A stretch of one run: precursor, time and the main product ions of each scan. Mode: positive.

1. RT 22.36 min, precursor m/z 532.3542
74.0958 / 14
287.7235 / 10
319.1076 / 65
319.1436 / 180
375.1692 / 204
375.2082 / 1000
428.4329 / 17
431.2727 / 168
487.3259 / 12

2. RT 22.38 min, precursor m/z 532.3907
52.9072 / 13
74.0959 / 24
104.9999 / 18
149.8594 / 22
174.0796 / 14
222.7989 / 16
269.8929 / 23
296.7241 / 15
319.1082 / 106
319.1451 / 177
366.1983 / 16
375.1698 / 332
375.2075 / 1000
412.8990 / 16
431.2733 / 175
464.1013 / 15

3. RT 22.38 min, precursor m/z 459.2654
59.0160 / 23
60.9214 / 15
66.0385 / 15
77.0555 / 16
119.0473 / 16
147.0788 / 19
271.1543 / 17
291.0777 / 554
305.0919 / 20
329.0894 / 43
337.8062 / 26
347.1061 / 86
347.1401 / 1000
350.9238 / 18
361.1555 / 33
376.7012 / 17
385.1543 / 127
403.1607 / 415
403.2072 / 498
424.0467 / 20

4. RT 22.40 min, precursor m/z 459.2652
53.9919 / 22
60.9162 / 22
87.1105 / 23
127.1190 / 23
152.0160 / 23
157.1281 / 25
163.1748 / 24
217.2358 / 21
256.0309 / 33
265.8268 / 23
291.0778 / 649
295.2048 / 36
305.0920 / 26
329.0941 / 49
335.2491 / 22
347.1054 / 77
347.1403 / 1000
361.1553 / 40
385.1562 / 110
403.1615 / 419
403.2066 / 551
427.2878 / 21

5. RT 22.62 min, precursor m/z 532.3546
95.0346 / 60
120.8942 / 57
149.8184 / 52
158.8245 / 55
227.0347 / 52
297.9172 / 57
319.1079 / 258
319.3224 / 59
331.0186 / 62
360.7990 / 55
375.1710 / 1000
380.9758 / 56
382.0972 / 63
419.1392 / 52
423.1564 / 53
479.3999 / 56

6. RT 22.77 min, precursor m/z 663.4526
57.0697 / 13
307.1093 / 15
327.0782 / 38
363.1705 / 15
383.1401 / 262
439.2026 / 773
495.2652 / 1000
551.3265 / 56

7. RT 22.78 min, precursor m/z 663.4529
57.0697 / 12
147.1160 / 13
251.0460 / 10
307.1094 / 19
327.0772 / 51
363.1685 / 18
383.1404 / 294
384.1428 / 21
439.2028 / 746
440.2061 / 77
495.2654 / 1000
496.2689 / 113
551.3279 / 71

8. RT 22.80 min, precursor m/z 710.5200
116.0151 / 30
241.2561 / 33
246.2048 / 31
260.7781 / 29
383.1364 / 32
384.1430 / 57
385.1445 / 49
414.8825 / 37
439.2021 / 111
440.2058 / 343
441.2086 / 288
457.2335 / 36
494.4208 / 31
495.2612 / 185
496.2686 / 900
497.2716 / 1000
537.8231 / 33
551.3221 / 37
552.3328 / 189
553.3346 / 253
664.4894 / 38
695.8651 / 32

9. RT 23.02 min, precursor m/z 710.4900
86.9143 / 65
103.9906 / 73
158.8951 / 65
326.6721 / 65
383.1359 / 141
423.1701 / 274
439.2003 / 297
440.2026 / 126
474.5253 / 69
479.2322 / 871
483.8145 / 73
495.2602 / 169
496.2644 / 140
497.2402 / 519
506.0908 / 67
535.2943 / 981
541.7617 / 65
553.3040 / 167
591.3578 / 1000
609.2195 / 72
647.4211 / 575
706.6359 / 71

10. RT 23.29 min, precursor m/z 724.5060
68.0418 / 36
82.9992 / 28
111.9462 / 32
277.6974 / 30
281.0238 / 29
383.1416 / 136
391.6854 / 35
395.0226 / 31
437.1857 / 85
439.2033 / 531
455.1976 / 217
493.2458 / 283
495.2676 / 300
508.1098 / 31
511.2605 / 1000
529.2722 / 62
549.3110 / 161
567.3234 / 235
605.3719 / 69
618.4273 / 30
623.3864 / 35
678.7651 / 47

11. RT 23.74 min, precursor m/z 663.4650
78.9196 / 33
89.9082 / 36
111.8506 / 35
252.9270 / 36
278.0970 / 35
367.0615 / 36
374.1376 / 36
383.1405 / 53
439.2022 / 67
464.3075 / 36
484.8157 / 35
487.0483 / 44
495.2654 / 136
663.4640 / 1000

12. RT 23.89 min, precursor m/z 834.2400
91.0572 / 508
149.0449 / 255
167.0553 / 721
225.0421 / 316
239.0949 / 760
240.0957 / 203
241.0897 / 159
268.9761 / 156
285.0095 / 282
286.0071 / 169
299.0615 / 1000
300.0617 / 322
301.0588 / 426
303.0167 / 146
344.9756 / 269
346.9725 / 171
355.0682 / 220
357.0647 / 174
359.0273 / 375
360.0280 / 210
361.0271 / 241
420.9890 / 157

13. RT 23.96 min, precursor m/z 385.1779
60.9985 / 58
136.9474 / 65
142.9420 / 64
385.1788 / 1000

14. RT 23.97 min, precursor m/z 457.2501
58.9322 / 25
92.8800 / 29
106.8959 / 38
153.9614 / 29
182.1278 / 34
220.2090 / 30
247.0301 / 31
289.0621 / 422
340.9393 / 29
345.1251 / 1000
349.0697 / 32
349.2055 / 30
367.8808 / 32
401.1875 / 417
415.0116 / 29

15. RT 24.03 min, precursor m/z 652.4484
59.0207 / 51
68.0821 / 45
69.9294 / 51
115.8768 / 51
125.8750 / 52
161.0678 / 43
176.7834 / 69
257.9138 / 52
295.7550 / 45
341.6736 / 48
383.1386 / 169
439.2034 / 502
490.3829 / 46
490.4598 / 42
495.2655 / 1000
507.2541 / 46
551.3249 / 86

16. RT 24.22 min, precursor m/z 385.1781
95.0493 / 46
102.0400 / 51
103.0741 / 47
105.8905 / 47
112.1367 / 47
183.8877 / 52
201.0537 / 55
249.0194 / 52
339.2500 / 55
351.8515 / 59
355.1266 / 52
385.1794 / 1000

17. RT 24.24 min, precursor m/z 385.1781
105.9384 / 43
107.1312 / 39
119.1010 / 37
128.9131 / 35
192.2219 / 37
203.1381 / 37
282.0238 / 39
385.1788 / 1000

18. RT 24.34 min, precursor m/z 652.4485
111.1432 / 46
113.0265 / 45
140.0914 / 48
168.9231 / 48
236.9949 / 53
241.0774 / 45
299.9709 / 45
327.0773 / 218
347.7925 / 50
360.0373 / 46
397.1562 / 736
467.2341 / 1000
473.4128 / 53
537.3127 / 628

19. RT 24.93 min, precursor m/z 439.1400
193.0317 / 262
195.0111 / 215
206.0404 / 532
207.0473 / 781
218.0593 / 178
219.0466 / 379
220.0551 / 1000
221.0632 / 849
233.0624 / 305
234.0707 / 820
235.0784 / 275
248.0864 / 301
275.1100 / 261
276.1167 / 262
287.0050 / 307
299.0045 / 652
301.0186 / 170
313.0199 / 421
327.0361 / 202
355.0698 / 242
411.1151 / 512
434.1302 / 575

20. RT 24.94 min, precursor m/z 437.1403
191.0363 / 223
204.0448 / 474
205.0520 / 796
217.0519 / 391
218.0598 / 1000
219.0675 / 545
231.0678 / 239
232.0754 / 588
233.0838 / 183
245.0837 / 165
246.0910 / 193
273.1150 / 190
274.1223 / 279
285.0086 / 253
297.0088 / 572
299.0240 / 138
311.0241 / 263
325.0399 / 145
334.1673 / 124
353.0715 / 189
409.1182 / 364
432.1345 / 302

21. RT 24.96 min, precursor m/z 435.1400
105.0697 / 24
176.9996 / 17
195.0103 / 36
267.0835 / 39
269.0991 / 52
312.9477 / 42
341.0518 / 20
349.0562 / 32
351.0720 / 46
353.0913 / 25
361.0788 / 17
365.0728 / 45
367.0661 / 132
369.0816 / 498
371.0990 / 22
379.0884 / 44
387.0925 / 85
389.1079 / 301
392.0991 / 44
407.1184 / 1000
412.1243 / 146
430.1351 / 92

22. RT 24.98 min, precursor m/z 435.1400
105.0694 / 20
176.9989 / 18
195.0105 / 38
267.0824 / 50
269.0984 / 57
312.9471 / 31
341.0516 / 37
347.0603 / 17
349.0570 / 32
351.0732 / 53
353.0825 / 25
365.0732 / 53
367.0661 / 132
369.0815 / 534
371.0934 / 24
379.0876 / 51
387.0927 / 98
389.1078 / 301
392.0974 / 39
407.1184 / 1000
412.1237 / 152
430.1342 / 102

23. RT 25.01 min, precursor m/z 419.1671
59.0628 / 57
77.8842 / 67
95.0873 / 59
135.9243 / 61
151.1565 / 78
162.2013 / 70
167.1770 / 61
170.9846 / 67
195.1954 / 77
207.2576 / 80
235.8813 / 74
260.9354 / 67
373.1371 / 114
391.1458 / 1000
409.1567 / 468
414.1616 / 129

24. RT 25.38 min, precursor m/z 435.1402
69.0089 / 55
77.9136 / 78
98.9837 / 386
200.0795 / 55
206.0458 / 72
312.9474 / 178
351.0695 / 111
367.0667 / 118
369.0829 / 432
389.1056 / 213
407.1186 / 1000
408.1111 / 61
412.1242 / 149

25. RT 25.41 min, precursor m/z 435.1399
62.8993 / 29
98.9840 / 153
267.8273 / 35
312.9449 / 101
351.0693 / 37
353.0852 / 60
359.1923 / 33
365.0667 / 32
367.0621 / 105
369.0815 / 547
379.0849 / 58
386.9997 / 33
387.0914 / 76
389.1069 / 258
407.1183 / 1000
412.1209 / 108
430.1299 / 100

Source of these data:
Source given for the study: environmental samples
Instrument: Q Exactive
Preparation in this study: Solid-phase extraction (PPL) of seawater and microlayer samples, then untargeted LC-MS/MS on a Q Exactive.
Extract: solid-phase extraction (PPL)
Material: filter
Setting: seaspray mesocosm
Project: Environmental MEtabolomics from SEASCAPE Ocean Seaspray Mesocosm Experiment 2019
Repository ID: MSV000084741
